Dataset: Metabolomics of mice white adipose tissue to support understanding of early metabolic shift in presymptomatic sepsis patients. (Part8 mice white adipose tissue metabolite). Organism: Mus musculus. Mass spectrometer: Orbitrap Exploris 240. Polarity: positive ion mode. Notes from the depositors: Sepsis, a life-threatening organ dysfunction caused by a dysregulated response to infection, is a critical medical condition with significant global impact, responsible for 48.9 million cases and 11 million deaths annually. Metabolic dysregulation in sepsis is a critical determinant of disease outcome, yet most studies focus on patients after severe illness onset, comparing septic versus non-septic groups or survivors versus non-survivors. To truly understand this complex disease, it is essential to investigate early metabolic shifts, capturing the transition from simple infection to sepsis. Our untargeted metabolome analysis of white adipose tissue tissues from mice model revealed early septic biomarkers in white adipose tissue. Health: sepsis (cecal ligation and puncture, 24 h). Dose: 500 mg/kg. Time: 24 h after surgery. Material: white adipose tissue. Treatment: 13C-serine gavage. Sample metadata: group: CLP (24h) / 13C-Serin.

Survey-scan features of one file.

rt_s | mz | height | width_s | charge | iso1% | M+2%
645 | 644.494 | 3.4e5 | 6 | 1 | 45 | -
646 | 683.424 | 3.7e5 | 6 | 2 | 84 | -
647 | 601.471 | 1.7e5 | 5 | - | - | -
648 | 661.411 | 5.2e5 | 6 | 2 | 84 | -
648 | 570.355 | 2.8e5 | 5 | 1 | 31 | -
649 | 556.442 | 4.9e5 | 6 | - | - | -
649 | 639.398 | 6.9e5 | 6 | 2 | 82 | -
649 | 691.351 | 1.7e5 | 55 | - | - | -
650 | 512.416 | 5.6e5 | 6 | - | - | -
651 | 496.421 | 9.6e5 | 5 | 1 | 31 | -
651 | 576.378 | 4.2e5 | 5 | - | - | -
651 | 507.369 | 1.6e5 | 6 | - | - | -
652 | 617.385 | 7.5e5 | 6 | 2 | 77 | -
652 | 468.389 | 4.8e5 | 6 | - | - | -
652 | 336.326 | 3.1e5 | 14 | 1 | 27 | -
653 | 595.372 | 8.7e5 | 6 | 2 | 72 | -
653 | 424.363 | 3.8e5 | 7 | - | - | -
654 | 463.342 | 2.1e5 | 5 | 2 | 60 | -
654 | 503.887 | 1.9e5 | 24 | - | - | -
655 | 573.358 | 1.0e6 | 6 | 2 | 68 | -
655 | 441.330 | 2.1e5 | 5 | 2 | 52 | -
656 | 698.264 | 9.3e5 | 107 | - | - | -
657 | 551.345 | 1.0e6 | 6 | 2 | 59 | -
657 | 540.447 | 5.1e5 | 5 | 1 | 36 | -
658 | 399.358 | 5.0e5 | 5 | 1 | 28 | -
658 | 620.404 | 2.4e5 | 6 | - | - | -
659 | 678.338 | 4.5e5 | 101 | - | - | -
659 | 529.332 | 8.3e5 | 6 | 2 | 70 | -
659 | 683.293 | 6.3e5 | 111 | - | - | -
659 | 776.573 | 2.2e5 | 5 | 1 | 50 | -
659 | 584.437 | 2.0e5 | 6 | - | - | -
660 | 732.547 | 3.3e5 | 5 | 1 | 44 | -
662 | 507.319 | 6.0e5 | 6 | 2 | 55 | -
662 | 255.232 | 4.0e5 | 7 | - | - | -
662 | 540.411 | 2.2e5 | 7 | - | - | -
662 | 253.214 | 6.8e5 | 5 | - | - | -
662 | 688.521 | 4.5e5 | 5 | 1 | 38 | -
662 | 584.473 | 2.8e5 | 5 | 1 | 32 | -
662 | 664.428 | 1.6e5 | 5 | - | - | -
663 | 237.221 | 1.8e5 | 5 | - | - | -
664 | 644.494 | 6.0e5 | 5 | 1 | 33 | -
664 | 485.306 | 3.5e5 | 6 | - | - | -
664 | 677.335 | 1.4e6 | 110 | - | - | -
664 | 952.578 | 2.8e5 | 5 | 1 | 57 | -
664 | 496.385 | 1.7e5 | 6 | - | - | -
665 | 544.338 | 6.1e5 | 5 | 1 | 35 | -
666 | 660.308 | 9.0e5 | 115 | 1 | 31 | -
666 | 600.468 | 7.1e5 | 5 | 1 | 32 | -
666 | 908.551 | 3.5e5 | 6 | 1 | 57 | -
666 | 71.086 | 2.6e5 | 18 | - | - | -
666 | 496.340 | 3.2e5 | 5 | - | - | -
666 | 429.240 | 1.7e5 | 12 | - | - | -
667 | 413.266 | 9.4e5 | 12 | 1 | 29 | -
667 | 708.456 | 1.6e5 | 5 | - | - | -
668 | 556.442 | 8.2e5 | 5 | 1 | 35 | -
668 | 864.526 | 4.2e5 | 6 | 1 | 58 | 18
668 | 312.362 | 2.1e5 | 11 | - | - | -
668 | 358.368 | 1.7e5 | 5 | - | - | -
669 | 512.416 | 9.8e5 | 5 | 1 | 31 | 7
669 | 628.463 | 1.9e5 | 6 | - | - | -
671 | 468.390 | 1.1e6 | 5 | 1 | 29 | -
671 | 820.500 | 4.1e5 | 7 | 1 | 61 | 18
671 | 699.267 | 2.8e5 | 97 | - | - | -
672 | 292.285 | 3.3e5 | 5 | - | - | -
672 | 297.240 | 2.2e5 | 4 | - | - | -
672 | 424.363 | 1.2e6 | 5 | 1 | 31 | 7
672 | 659.288 | 3.0e5 | 6 | - | - | -
672 | 637.305 | 2.6e5 | 6 | 1 | 42 | -
672 | 584.437 | 2.2e5 | 5 | - | - | -
673 | 380.337 | 9.1e5 | 5 | 1 | 32 | -
673 | 363.311 | 5.8e5 | 5 | 1 | 22 | -
674 | 319.284 | 9.4e5 | 5 | 1 | 18 | -
674 | 336.311 | 6.6e5 | 5 | 1 | 21 | -
674 | 776.473 | 4.2e5 | 5 | 1 | 49 | 18
674 | 87.084 | 2.3e5 | 20 | - | - | -
676 | 732.447 | 3.3e5 | 7 | 1 | 75 | -
677 | 269.247 | 3.5e5 | 7 | 1 | 20 | -
678 | 688.421 | 3.3e5 | 6 | 1 | 49 | -
679 | 280.263 | 2.2e5 | 6 | - | - | -
680 | 644.395 | 2.3e5 | 7 | 1 | 65 | -
680 | 600.368 | 2.1e5 | 5 | - | - | -
682 | 349.238 | 1.7e5 | 5 | - | - | -
683 | 572.371 | 3.0e5 | 5 | 1 | 33 | -
683 | 790.589 | 1.6e5 | 7 | - | - | -
685 | 746.562 | 2.5e5 | 9 | 1 | 46 | -
685 | 289.274 | 2.0e5 | 24 | - | - | -
687 | 702.536 | 4.2e5 | 8 | 1 | 34 | -
688 | 658.510 | 5.4e5 | 8 | 1 | 38 | -
691 | 614.484 | 6.8e5 | 8 | 1 | 36 | -
692 | 553.407 | 4.7e5 | 24 | - | - | -
692 | 548.452 | 2.1e5 | 40 | - | - | -
693 | 570.458 | 7.2e5 | 9 | 1 | 36 | -
694 | 554.409 | 1.7e5 | 23 | - | - | -
695 | 526.431 | 7.9e5 | 9 | 1 | 29 | -
697 | 482.405 | 7.2e5 | 9 | 1 | 33 | -
698 | 340.358 | 1.8e5 | 25 | - | - | -
699 | 438.379 | 5.8e5 | 9 | - | - | -
699 | 371.363 | 2.8e5 | 6 | 1 | 33 | -
699 | 394.353 | 2.5e5 | 11 | - | - | -
699 | 272.258 | 2.4e5 | 5 | - | - | -
700 | 255.232 | 4.5e5 | 6 | 1 | 21 | -
701 | 315.253 | 5.0e5 | 6 | 1 | 20 | -
705 | 371.316 | 1.1e6 | 12 | 1 | 27 | -
705 | 427.378 | 2.2e5 | 43 | - | - | -
706 | 554.176 | 6.5e5 | 5 | 1 | 53 | 32
706 | 371.101 | 4.3e5 | 5 | 1 | 31 | 15
706 | 393.298 | 2.5e5 | 12 | - | - | -
706 | 537.149 | 1.6e5 | 5 | - | - | -
707 | 658.510 | 5.0e5 | 7 | - | - | -
711 | 430.389 | 7.9e5 | 6 | 1 | 30 | -
711 | 369.384 | 2.3e5 | 9 | - | - | -
711 | 615.487 | 2.1e5 | 7 | - | - | -
712 | 570.458 | 6.9e5 | 7 | 1 | 33 | -
714 | 87.084 | 1.8e5 | 12 | - | - | -
714 | 527.435 | 2.5e5 | 8 | - | - | -
716 | 377.229 | 2.2e5 | 5 | - | - | -
716 | 270.279 | 1.9e5 | 6 | - | - | -
718 | 642.479 | 2.2e5 | 9 | - | - | -
718 | 483.408 | 2.0e5 | 9 | - | - | -
719 | 438.379 | 5.8e5 | 8 | - | - | -
720 | 300.290 | 4.1e5 | 6 | 1 | 23 | -
720 | 388.394 | 2.1e5 | 8 | 1 | 35 | -
721 | 533.280 | 1.7e5 | 7 | - | - | -
722 | 598.452 | 2.5e5 | 10 | 1 | 33 | -
725 | 554.429 | 2.5e5 | 9 | - | - | -
730 | 510.400 | 2.4e5 | 9 | 1 | 34 | -
732 | 278.245 | 8.3e5 | 6 | 1 | 21 | -
732 | 658.510 | 2.1e5 | 7 | 1 | 36 | -
733 | 466.374 | 1.7e5 | 9 | - | - | -
733 | 344.316 | 1.6e5 | 6 | - | - | -
735 | 614.484 | 2.4e5 | 7 | 1 | 34 | -
737 | 570.458 | 2.9e5 | 8 | 1 | 33 | -
737 | 297.279 | 1.8e5 | 8 | - | - | -
739 | 642.479 | 1.9e5 | 7 | - | - | -
740 | 526.431 | 2.5e5 | 9 | 1 | 31 | -
742 | 503.822 | 1.0e6 | 2 | - | - | -
742 | 470.812 | 8.1e5 | 3 | - | - | -
742 | 481.817 | 6.0e5 | 3 | - | - | -
742 | 471.795 | 5.5e5 | 3 | - | - | -
742 | 507.794 | 4.8e5 | 3 | - | - | -
742 | 521.772 | 3.8e5 | 5 | - | - | -
742 | 294.920 | 2.4e5 | 5 | - | - | -
742 | 517.778 | 2.2e5 | 7 | - | - | -
742 | 467.801 | 1.9e5 | 3 | - | - | -
743 | 482.405 | 3.0e5 | 7 | 1 | 25 | -
743 | 598.453 | 2.2e5 | 8 | - | - | -
743 | 162.112 | 1.8e5 | 3 | - | - | -
743 | 270.316 | 5.3e5 | 4 | - | - | -
743 | 439.378 | 2.6e5 | 24 | 1 | 32 | -
744 | 479.371 | 3.1e5 | 34 | - | - | -
745 | 331.284 | 7.2e5 | 7 | 1 | 19 | -
745 | 313.274 | 6.3e5 | 8 | 1 | 19 | -
745 | 289.274 | 3.1e5 | 11 | - | - | -
745 | 438.379 | 2.7e5 | 9 | - | - | -
745 | 385.379 | 2.1e5 | 7 | - | - | -
747 | 394.353 | 2.6e5 | 7 | - | - | -
747 | 427.303 | 2.2e5 | 7 | - | - | -
747 | 350.327 | 1.8e5 | 9 | - | - | -
748 | 333.300 | 2.7e5 | 12 | - | - | -
748 | 554.429 | 2.0e5 | 8 | 1 | 30 | -
750 | 348.275 | 2.1e5 | 8 | - | - | -
757 | 716.552 | 1.6e5 | 9 | 1 | 46 | -
760 | 672.526 | 2.2e5 | 11 | 1 | 42 | -
764 | 628.499 | 3.4e5 | 12 | 1 | 37 | -
766 | 584.473 | 3.3e5 | 13 | 1 | 41 | -
770 | 540.447 | 4.4e5 | 13 | 1 | 35 | -
772 | 496.421 | 4.3e5 | 13 | 1 | 30 | -
776 | 452.395 | 3.0e5 | 14 | - | - | -
776 | 304.261 | 2.6e5 | 5 | - | - | -
776 | 282.279 | 1.1e6 | 7 | 1 | 21 | -
780 | 362.327 | 7.8e5 | 7 | 1 | 20 | -
780 | 357.280 | 2.4e5 | 6 | - | - | -
781 | 374.307 | 5.7e5 | 7 | 1 | 26 | -
781 | 628.499 | 2.1e5 | 7 | - | - | -
781 | 257.248 | 1.7e5 | 8 | - | - | -
781 | 239.237 | 7.4e5 | 7 | 1 | 23 | -
781 | 388.323 | 3.0e5 | 6 | - | - | -
781 | 373.311 | 1.6e5 | 7 | - | - | -
782 | 379.262 | 2.2e5 | 7 | - | - | -
783 | 584.473 | 2.1e5 | 7 | 1 | 42 | -
790 | 496.421 | 2.4e5 | 7 | - | - | -
793 | 628.499 | 2.2e5 | 9 | 1 | 36 | -
799 | 584.473 | 2.4e5 | 11 | 1 | 39 | -
799 | 540.447 | 2.9e5 | 9 | - | - | -
803 | 346.274 | 2.1e5 | 6 | - | - | -
804 | 496.421 | 2.7e5 | 12 | 1 | 27 | -
805 | 452.395 | 2.6e5 | 11 | 1 | 26 | -
807 | 87.077 | 2.1e5 | 41 | - | - | -
812 | 427.391 | 2.1e5 | 7 | 1 | 25 | -
817 | 87.084 | 2.1e5 | 17 | - | - | -
824 | 366.373 | 2.5e5 | 35 | 1 | 28 | -
827 | 628.499 | 1.7e5 | 8 | 1 | 37 | -
830 | 584.473 | 2.2e5 | 8 | - | - | -
831 | 87.082 | 4.2e5 | 3 | - | - | -
834 | 540.447 | 2.9e5 | 7 | 1 | 36 | -
839 | 496.421 | 3.4e5 | 6 | 1 | 29 | -
841 | 654.259 | 5.4e5 | 49 | - | - | -
842 | 670.233 | 2.3e5 | 50 | - | - | -
843 | 655.262 | 1.9e5 | 38 | - | - | -
843 | 452.395 | 2.6e5 | 8 | 1 | 34 | -
844 | 632.277 | 2.7e5 | 47 | - | - | -
845 | 303.289 | 2.8e5 | 7 | - | - | -
845 | 649.303 | 2.8e5 | 50 | 1 | 31 | -
846 | 408.368 | 2.4e5 | 7 | 1 | 24 | -
848 | 364.342 | 1.7e5 | 8 | - | - | -
849 | 297.279 | 2.1e5 | 9 | - | - | -
854 | 548.452 | 1.8e5 | 30 | - | - | -
870 | 356.279 | 1.9e5 | 8 | - | - | -
883 | 87.077 | 2.4e5 | 43 | - | - | -
891 | 412.378 | 2.3e5 | 9 | 1 | 33 | -
896 | 628.195 | 4.1e5 | 8 | 1 | 57 | -
